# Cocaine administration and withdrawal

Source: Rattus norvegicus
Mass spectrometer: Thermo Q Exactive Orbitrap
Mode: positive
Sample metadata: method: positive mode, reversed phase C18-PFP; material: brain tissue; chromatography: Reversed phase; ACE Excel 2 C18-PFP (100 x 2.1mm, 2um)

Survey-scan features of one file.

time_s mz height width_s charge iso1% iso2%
368 370.4 5.2e4 9 - - -
368 393.2 5.0e4 4 - - -
368 591.3 4.8e4 8 - - -
368 796.4 4.7e4 8 - - -
368 414.9 4.2e4 3 1 45 -
368 660.3 3.9e4 5 1 52 -
368 691.6 3.8e4 3 - - -
368 662.4 3.8e4 2 - - -
368 376.1 3.5e4 15 - - -
368 577.3 3.1e4 4 - - -
368 654.3 2.8e4 6 - - -
368 506.3 2.8e4 6 - - -
368 655.1 2.7e4 7 - - -
368 663.7 2.7e4 6 - - -
369 668.1 1.2e5 10 1 43 24
369 413.1 6.7e4 4 - - -
369 613.2 5.1e4 7 1 63 -
369 821.8 4.0e4 4 - - -
369 658.2 3.9e4 4 - - -
369 404.8 3.7e4 3 - - -
369 659.4 3.2e4 4 - - -
369 598.3 3.2e4 9 - - -
369 887.5 3.1e4 15 - - -
369 494.7 2.9e4 4 - - -
369 404.0 2.8e4 6 - - -
369 489.3 2.8e4 5 1 48 -
369 688.3 2.6e4 5 1 49 -
369 254.4 4.4e4 10 - - -
369 410.4 4.0e4 5 - - -
369 281.7 3.7e4 3 - - -
369 654.0 3.4e4 12 - - -
370 288.2 7.9e4 4 - - -
370 642.3 5.5e4 8 - - -
370 532.1 4.5e4 4 1 42 -
370 282.1 6.4e4 3 - - -
370 850.5 4.2e4 14 - - -
370 338.4 1.2e5 3 1 28 16
370 666.3 7.8e4 15 - - -
370 922.5 5.5e4 14 - - -
370 287.8 5.4e4 4 - - -
370 605.4 3.6e4 12 - - -
370 287.0 3.2e4 11 - - -
370 232.1 2.9e4 21 - - -
371 314.2 6.7e4 5 - - -
371 604.4 4.6e4 8 - - -
371 450.2 3.0e4 7 - - -
371 875.5 3.0e4 11 - - -
371 315.1 2.8e4 6 - - -
371 234.1 5.0e4 14 - - -
372 288.7 1.1e5 4 1 26 -
372 314.6 9.0e4 6 - - -
372 300.3 7.9e4 10 - - -
372 274.5 6.8e4 5 - - -
372 667.4 6.0e4 3 - - -
372 224.0 5.0e4 25 - - -
372 602.3 3.9e4 17 - - -
372 641.4 3.7e4 8 - - -
372 286.1 3.7e4 7 - - -
372 886.5 3.5e4 12 - - -
372 242.3 3.4e4 7 - - -
372 254.0 3.2e4 11 - - -
373 641.9 6.5e4 9 - - -
373 268.0 4.2e4 6 - - -
373 233.1 3.2e4 16 - - -
373 320.0 2.8e4 7 - - -
373 104.3 6.6e4 4 - - -
373 636.3 5.3e4 4 1 54 -
374 141.2 8.2e4 8 - - -
374 684.1 3.8e4 4 1 61 -
374 281.2 3.3e4 8 - - -
374 297.2 3.3e4 7 - - -
374 284.9 3.1e4 7 - - -
374 272.1 2.8e4 11 - - -
374 311.1 2.7e4 4 - - -
374 251.1 8.4e4 17 - - -
374 700.3 4.1e4 3 1 62 -
374 237.1 3.6e4 21 - - -
374 301.8 2.9e4 13 - - -
374 218.1 4.5e4 14 - - -
375 300.8 5.2e4 8 - - -
375 638.2 3.3e4 4 1 65 -
375 821.8 3.2e4 4 - - -
375 250.3 2.9e4 4 - - -
375 269.9 2.7e4 11 - - -
375 266.0 3.7e4 8 - - -
375 312.9 3.5e4 7 - - -
375 318.7 3.4e4 7 - - -
375 296.1 3.2e4 2 - - -
375 310.9 3.1e4 9 - - -
375 400.3 2.9e4 7 - - -
375 280.1 2.7e4 8 - - -
376 105.1 5.5e4 3 - - -
376 253.0 4.2e4 10 - - -
376 267.0 3.4e4 9 - - -
376 290.9 2.7e4 5 - - -
376 208.8 1.2e5 3 - - -
376 200.1 6.0e4 5 - - -
376 318.9 3.8e4 2 - - -
376 293.0 2.9e4 12 - - -
376 318.0 2.8e4 5 - - -
